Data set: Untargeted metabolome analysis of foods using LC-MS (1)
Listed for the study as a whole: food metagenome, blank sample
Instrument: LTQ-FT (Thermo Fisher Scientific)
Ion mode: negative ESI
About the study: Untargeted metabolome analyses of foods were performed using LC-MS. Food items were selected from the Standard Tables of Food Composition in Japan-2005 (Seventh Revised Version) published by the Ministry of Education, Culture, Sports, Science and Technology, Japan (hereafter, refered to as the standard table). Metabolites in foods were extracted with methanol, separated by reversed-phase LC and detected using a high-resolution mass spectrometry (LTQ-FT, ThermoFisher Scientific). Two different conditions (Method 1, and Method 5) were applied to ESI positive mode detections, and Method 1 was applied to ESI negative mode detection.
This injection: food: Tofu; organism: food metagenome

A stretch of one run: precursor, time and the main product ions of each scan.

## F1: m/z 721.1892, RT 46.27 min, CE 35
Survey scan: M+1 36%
<mz_values>245.183 289.006 702.162 571.456 703.455 203.055 683.311 676.648 661.332 583.697 704.696 497.276 684.224 674.194 635.377 344.046 677.476 616.914 562.223 685.209 675.179 389.075</mz_values>
<intensity_values>1.000 0.528 0.107 0.082 0.072 0.060 0.048 0.043 0.036 0.036 0.035 0.033 0.032 0.030 0.029 0.028 0.028 0.027 0.025 0.024 0.023 0.021</intensity_values>

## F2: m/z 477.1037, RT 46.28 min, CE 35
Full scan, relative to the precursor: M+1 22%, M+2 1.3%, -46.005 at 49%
<mz_values>431.198 269.086</mz_values>
<intensity_values>1.000 0.353</intensity_values>

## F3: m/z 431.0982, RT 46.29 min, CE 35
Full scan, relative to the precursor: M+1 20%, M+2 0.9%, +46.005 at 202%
<mz_values>268.076 269.085 311.195 341.248 283.156 323.193</mz_values>
<intensity_values>1.000 0.725 0.102 0.035 0.023 0.021</intensity_values>

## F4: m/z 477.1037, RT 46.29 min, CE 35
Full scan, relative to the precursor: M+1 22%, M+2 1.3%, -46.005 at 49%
<mz_values>432.183 270.099 431.216 269.064</mz_values>
<intensity_values>1.000 0.268 0.171 0.168</intensity_values>

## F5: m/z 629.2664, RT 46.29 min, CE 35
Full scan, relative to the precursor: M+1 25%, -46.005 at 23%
<mz_values>583.304</mz_values>
<intensity_values>1.000</intensity_values>

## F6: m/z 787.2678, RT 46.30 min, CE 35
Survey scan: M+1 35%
<mz_values>643.265 685.372 725.349 419.183 625.296</mz_values>
<intensity_values>1.000 0.354 0.131 0.023 0.020</intensity_values>

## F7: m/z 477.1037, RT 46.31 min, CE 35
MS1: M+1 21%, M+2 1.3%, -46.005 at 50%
<mz_values>431.173 269.063</mz_values>
<intensity_values>1.000 0.332</intensity_values>

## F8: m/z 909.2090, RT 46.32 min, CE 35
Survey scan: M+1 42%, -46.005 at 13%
<mz_values>890.231 886.717 786.865 878.337 511.167 889.405 793.398 763.616 865.545 638.345 639.355 577.504 849.532 662.414 891.828 764.625 504.014 811.363 348.199 523.624 836.139 596.407 478.374 794.638</mz_values>
<intensity_values>1.000 0.914 0.629 0.602 0.562 0.539 0.503 0.479 0.464 0.410 0.410 0.370 0.294 0.242 0.240 0.239 0.212 0.179 0.171 0.157 0.157 0.144 0.103 0.102</intensity_values>

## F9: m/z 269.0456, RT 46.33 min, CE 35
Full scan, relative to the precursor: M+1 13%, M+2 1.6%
<mz_values>225.091 200.987 181.090 241.151 223.889 197.078 226.977 180.116 168.998 213.083 198.994 240.126 196.008 183.023 157.086 133.034 182.089 226.020 202.042 210.167 159.078 267.275 252.147 251.267 200.090 208.056 173.129 207.086 152.044 176.097 183.991 185.846 158.033</mz_values>
<intensity_values>1.000 0.784 0.738 0.472 0.436 0.332 0.307 0.283 0.230 0.215 0.210 0.197 0.160 0.158 0.126 0.110 0.091 0.057 0.056 0.053 0.049 0.045 0.037 0.034 0.032 0.030 0.025 0.024 0.024 0.024 0.023 0.022 0.021</intensity_values>

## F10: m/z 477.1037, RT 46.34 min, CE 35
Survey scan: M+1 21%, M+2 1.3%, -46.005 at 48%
<mz_values>432.251 270.174 269.156 431.353</mz_values>
<intensity_values>1.000 0.224 0.145 0.133</intensity_values>

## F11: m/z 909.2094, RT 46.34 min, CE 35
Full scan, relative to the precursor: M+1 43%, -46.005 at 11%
<mz_values>865.226 890.441 762.586 891.345 793.517 666.964 523.099 850.186 770.217 639.371 476.496 714.904 849.214 536.886 878.792 650.330 871.523 541.086 747.503 621.041 693.361 729.927 764.347 500.232 721.338 551.144 521.473 519.151 659.695 694.660 343.160 745.594 597.569 491.410 517.943 443.149</mz_values>
<intensity_values>1.000 0.676 0.597 0.589 0.577 0.481 0.403 0.402 0.385 0.349 0.319 0.304 0.303 0.282 0.267 0.249 0.248 0.245 0.243 0.241 0.216 0.182 0.182 0.182 0.152 0.151 0.134 0.130 0.127 0.123 0.120 0.115 0.101 0.100 0.093 0.085</intensity_values>

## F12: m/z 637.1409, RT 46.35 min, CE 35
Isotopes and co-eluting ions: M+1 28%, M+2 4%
<mz_values>577.013 412.994 291.082 197.027 223.104 439.011 533.005 247.177 265.213 431.208 335.160 369.038 379.191 371.205 215.035</mz_values>
<intensity_values>1.000 0.385 0.163 0.138 0.113 0.098 0.086 0.061 0.046 0.040 0.038 0.034 0.033 0.031 0.029</intensity_values>

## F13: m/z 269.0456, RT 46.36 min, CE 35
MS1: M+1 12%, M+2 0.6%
<mz_values>225.024 181.103 197.015 201.041 224.042 241.105 196.100 227.072 213.074 168.992 132.962 183.134 159.050 199.000 226.249 157.069 135.063 209.926 202.210 182.207 157.859 239.231 195.033 251.063 222.889 198.017 176.002 151.036 212.036 199.969 206.987 210.893</mz_values>
<intensity_values>1.000 0.706 0.615 0.610 0.604 0.482 0.324 0.222 0.197 0.175 0.169 0.163 0.103 0.092 0.089 0.083 0.065 0.065 0.059 0.055 0.049 0.048 0.046 0.046 0.044 0.041 0.041 0.041 0.038 0.035 0.029 0.026</intensity_values>

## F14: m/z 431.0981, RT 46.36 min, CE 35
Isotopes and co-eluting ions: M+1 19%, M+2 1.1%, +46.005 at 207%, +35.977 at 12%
<mz_values>268.145 269.110 270.106 311.117 341.165 283.208</mz_values>
<intensity_values>1.000 0.851 0.108 0.103 0.039 0.024</intensity_values>

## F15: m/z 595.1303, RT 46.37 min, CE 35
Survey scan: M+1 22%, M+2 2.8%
<mz_values>397.071 371.117 327.162 389.205 223.083 353.268 197.147 172.965 271.062 265.162 576.814 415.144 191.001 291.219</mz_values>
<intensity_values>1.000 0.700 0.109 0.107 0.104 0.074 0.073 0.071 0.054 0.053 0.038 0.037 0.035 0.035</intensity_values>

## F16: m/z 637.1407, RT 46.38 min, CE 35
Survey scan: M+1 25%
<mz_values>576.964 412.965 197.044 291.061 223.116 438.947 533.022 247.078 265.150 215.051 369.062 379.184 431.044 370.994 335.163</mz_values>
<intensity_values>1.000 0.360 0.151 0.122 0.118 0.108 0.076 0.063 0.052 0.041 0.034 0.032 0.031 0.029 0.021</intensity_values>

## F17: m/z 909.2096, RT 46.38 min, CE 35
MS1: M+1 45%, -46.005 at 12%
<mz_values>746.189 865.119 639.270 891.144 808.761 777.599 877.234 569.373 807.630 848.203 623.120 879.678 847.304 507.938 477.221 844.529 683.322 617.409 551.474 537.300 828.370 667.329 747.393 674.750 456.414 493.279 723.377 876.003 521.548 831.127 597.528 413.089 859.581 709.354 565.266 770.710</mz_values>
<intensity_values>1.000 0.757 0.564 0.504 0.428 0.413 0.379 0.352 0.337 0.277 0.261 0.242 0.233 0.203 0.201 0.191 0.184 0.176 0.176 0.174 0.169 0.160 0.154 0.144 0.126 0.117 0.111 0.094 0.090 0.088 0.079 0.077 0.075 0.068 0.063 0.063</intensity_values>

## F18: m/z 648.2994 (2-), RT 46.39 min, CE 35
<mz_values>625.334</mz_values>
<intensity_values>1.000</intensity_values>

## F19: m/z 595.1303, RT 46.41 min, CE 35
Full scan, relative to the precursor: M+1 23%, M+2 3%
<mz_values>397.129 371.055 389.180 327.098 223.136 353.194 172.978 271.017 197.096 265.139 191.039 577.176 291.117 415.097</mz_values>
<intensity_values>1.000 0.769 0.203 0.153 0.114 0.078 0.078 0.071 0.061 0.061 0.041 0.037 0.032 0.024</intensity_values>

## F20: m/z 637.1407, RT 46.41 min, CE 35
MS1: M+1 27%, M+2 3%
<mz_values>577.003 412.991 197.118 291.102 439.062 223.022 247.202 533.119 371.137 265.154 369.068 431.113 214.946 379.134 335.085</mz_values>
<intensity_values>1.000 0.343 0.145 0.130 0.103 0.098 0.083 0.066 0.044 0.036 0.033 0.027 0.026 0.026 0.025</intensity_values>

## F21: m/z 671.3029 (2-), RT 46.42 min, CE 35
<mz_values>647.575 364.266 648.370 649.374 626.239 653.226 627.187 625.323 363.295 381.250 1252.591 617.566 354.250 365.193 1251.633 245.015 641.570 359.424 527.454 651.197 507.925 609.503 650.211 1253.625 635.298 401.292 540.545 447.141 288.844 526.770 1296.862 399.183 335.272 639.231 420.334 573.122</mz_values>
<intensity_values>1.000 0.596 0.536 0.414 0.408 0.360 0.360 0.293 0.290 0.193 0.193 0.192 0.184 0.158 0.142 0.130 0.126 0.119 0.109 0.081 0.080 0.076 0.074 0.071 0.070 0.069 0.067 0.060 0.058 0.058 0.056 0.054 0.047 0.042 0.042 0.041</intensity_values>

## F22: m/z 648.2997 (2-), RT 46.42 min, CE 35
<mz_values>625.359 1089.260</mz_values>
<intensity_values>1.000 0.030</intensity_values>

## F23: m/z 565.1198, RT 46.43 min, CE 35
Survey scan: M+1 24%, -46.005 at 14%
<mz_values>371.077 367.078 327.080 389.141 172.968 372.216 197.102 547.044 341.125 265.215 193.121 490.375 261.193 323.143 368.117</mz_values>
<intensity_values>1.000 0.566 0.094 0.082 0.066 0.060 0.048 0.046 0.043 0.042 0.034 0.029 0.026 0.025 0.021</intensity_values>

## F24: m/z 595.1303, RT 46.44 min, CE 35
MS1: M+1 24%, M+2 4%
<mz_values>397.126 371.112 327.216 389.158 223.035 197.128 353.159 172.987 271.035 265.175 576.955 191.055 415.214 551.298 291.044</mz_values>
<intensity_values>1.000 0.736 0.155 0.140 0.085 0.061 0.057 0.056 0.049 0.049 0.045 0.033 0.029 0.026 0.025</intensity_values>

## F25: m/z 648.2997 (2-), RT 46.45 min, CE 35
<mz_values>625.362 624.478 1089.606</mz_values>
<intensity_values>1.000 0.050 0.030</intensity_values>

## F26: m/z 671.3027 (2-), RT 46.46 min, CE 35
<mz_values>649.633 648.302 354.413 626.308 364.220 653.380 363.176 365.279 641.634 647.276 625.355 627.252 1252.469 245.085 381.269 496.575 405.204 448.511 635.284 509.397 1295.452 406.328 378.375 540.483 612.080 525.025 303.236 582.868 477.435 527.358 223.369 359.222 1137.727 1236.859 1180.725 539.816</mz_values>
<intensity_values>1.000 0.646 0.459 0.380 0.373 0.341 0.319 0.318 0.241 0.205 0.181 0.174 0.174 0.173 0.130 0.129 0.104 0.095 0.094 0.086 0.073 0.064 0.063 0.063 0.062 0.058 0.056 0.053 0.051 0.051 0.051 0.050 0.050 0.049 0.049 0.048</intensity_values>

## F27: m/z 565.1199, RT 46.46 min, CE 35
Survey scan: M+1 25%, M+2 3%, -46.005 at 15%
<mz_values>371.070 367.133 327.091 389.109 197.108 173.013 547.001 341.149 265.111 323.209 193.086 490.156</mz_values>
<intensity_values>1.000 0.597 0.113 0.076 0.061 0.059 0.057 0.051 0.039 0.031 0.029 0.026</intensity_values>

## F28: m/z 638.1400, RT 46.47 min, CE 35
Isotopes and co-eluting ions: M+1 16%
<mz_values>578.073 576.995 414.124 413.059 196.984 223.227 440.000 292.153 556.853 438.679 620.283 224.155 198.142 533.952 619.525 266.094 432.184 431.115 291.172 248.223 369.856 215.060 264.266 618.708 246.998 489.598 380.383 389.411 533.161 591.091 386.923 473.934 335.941 335.081 265.046 246.074</mz_values>
<intensity_values>1.000 0.305 0.267 0.207 0.168 0.112 0.100 0.099 0.093 0.089 0.084 0.077 0.072 0.062 0.059 0.053 0.050 0.047 0.046 0.045 0.045 0.044 0.043 0.041 0.039 0.034 0.034 0.032 0.031 0.031 0.031 0.030 0.029 0.029 0.029 0.027</intensity_values>

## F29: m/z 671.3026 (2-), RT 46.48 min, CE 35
<mz_values>649.470 364.335 648.191 653.308 626.223 363.275 354.351 627.391 647.320 365.325 641.531 508.513 583.921 1295.698 540.225 1252.649 981.374 610.887 590.003 589.188 636.388 1251.451 459.082 413.109 509.237 650.433 1119.633 737.103 527.187 617.540 625.133 525.329 223.053 405.273 245.134 526.327</mz_values>
<intensity_values>1.000 0.443 0.305 0.292 0.279 0.268 0.232 0.214 0.180 0.178 0.148 0.126 0.115 0.104 0.097 0.097 0.096 0.091 0.088 0.081 0.078 0.072 0.069 0.068 0.057 0.055 0.052 0.051 0.051 0.050 0.050 0.050 0.050 0.047 0.046 0.044</intensity_values>

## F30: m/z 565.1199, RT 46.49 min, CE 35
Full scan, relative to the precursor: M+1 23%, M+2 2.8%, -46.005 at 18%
<mz_values>371.061 367.071 327.180 172.969 372.192 546.889 341.137 197.008 389.147 368.137 265.136 193.094 323.137 261.153 490.176 397.085</mz_values>
<intensity_values>1.000 0.553 0.112 0.076 0.075 0.071 0.053 0.052 0.052 0.043 0.041 0.039 0.024 0.022 0.022 0.020</intensity_values>

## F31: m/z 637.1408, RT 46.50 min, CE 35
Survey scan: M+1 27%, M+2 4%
<mz_values>578.115 577.254 412.983 414.097 197.048 224.186 291.010 292.206 439.843 534.077 198.117 214.955 619.409 247.197 248.129 380.112 264.998 223.117 369.248 620.756 531.444 618.429 371.056 457.067 336.219 206.229 286.289 425.954 550.891</mz_values>
<intensity_values>1.000 0.314 0.293 0.250 0.177 0.136 0.114 0.111 0.109 0.093 0.051 0.048 0.046 0.041 0.041 0.040 0.039 0.038 0.035 0.030 0.030 0.030 0.027 0.026 0.025 0.023 0.022 0.021 0.021</intensity_values>

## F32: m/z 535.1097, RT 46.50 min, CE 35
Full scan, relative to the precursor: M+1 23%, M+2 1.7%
<mz_values>341.044 367.133 297.144 172.909 516.805 359.176 323.147 235.114 193.073 167.085 517.458</mz_values>
<intensity_values>1.000 0.464 0.093 0.079 0.064 0.062 0.036 0.032 0.030 0.029 0.021</intensity_values>

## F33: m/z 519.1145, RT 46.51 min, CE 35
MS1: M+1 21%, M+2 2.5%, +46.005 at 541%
<mz_values>475.168 271.162</mz_values>
<intensity_values>1.000 0.029</intensity_values>

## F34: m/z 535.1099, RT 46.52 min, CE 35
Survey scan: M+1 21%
<mz_values>341.044 367.133 297.076 173.018 359.166 517.164 323.125 193.101 235.115 166.938 261.086 190.927</mz_values>
<intensity_values>1.000 0.515 0.108 0.085 0.067 0.052 0.050 0.046 0.038 0.029 0.028 0.025</intensity_values>

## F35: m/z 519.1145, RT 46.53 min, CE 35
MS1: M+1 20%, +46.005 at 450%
<mz_values>475.168 271.171</mz_values>
<intensity_values>1.000 0.026</intensity_values>

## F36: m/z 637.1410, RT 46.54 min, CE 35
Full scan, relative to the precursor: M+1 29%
<mz_values>578.116 413.003 414.069 577.131 439.904 292.027 196.986 198.105 336.060 489.361 224.106 371.123 369.251 265.153 372.173 369.957 248.090 556.901 233.122 266.133 602.423 309.262 247.231 291.100 380.415 594.107 532.898 620.372 534.174</mz_values>
<intensity_values>1.000 0.257 0.210 0.192 0.150 0.096 0.092 0.089 0.065 0.057 0.055 0.051 0.048 0.048 0.041 0.037 0.035 0.035 0.033 0.032 0.030 0.029 0.028 0.024 0.022 0.021 0.021 0.021 0.021</intensity_values>

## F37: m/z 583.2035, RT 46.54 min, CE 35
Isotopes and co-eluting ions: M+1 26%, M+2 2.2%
<mz_values>439.292 197.090 385.255 481.330 181.979 421.205 241.111 521.203 325.104 307.201 283.153 247.112 223.089 289.183 265.118 565.147 181.132 229.111 523.131 560.573 167.014</mz_values>
<intensity_values>1.000 0.938 0.527 0.395 0.161 0.149 0.137 0.127 0.102 0.078 0.066 0.061 0.048 0.048 0.047 0.039 0.036 0.022 0.022 0.022 0.021</intensity_values>

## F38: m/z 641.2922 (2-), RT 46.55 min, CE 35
<mz_values>618.410 560.608 1119.699 559.583 1120.604 580.960 1075.656 1121.491 443.049</mz_values>
<intensity_values>1.000 0.269 0.071 0.071 0.067 0.046 0.030 0.028 0.023</intensity_values>

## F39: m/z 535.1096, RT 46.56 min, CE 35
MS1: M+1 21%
<mz_values>341.112 367.124 172.994 297.116 359.195 193.024 235.128 516.750 166.969 517.360 323.112 191.087 261.163</mz_values>
<intensity_values>1.000 0.547 0.123 0.106 0.090 0.048 0.047 0.040 0.039 0.037 0.036 0.033 0.022</intensity_values>

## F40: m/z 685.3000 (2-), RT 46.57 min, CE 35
<mz_values>662.298 641.233 667.229 660.968 523.157 652.183 639.075 640.585 487.184 491.040 625.151 662.931 461.161 664.345</mz_values>
<intensity_values>1.000 0.121 0.107 0.058 0.049 0.048 0.047 0.046 0.037 0.035 0.030 0.028 0.027 0.021</intensity_values>
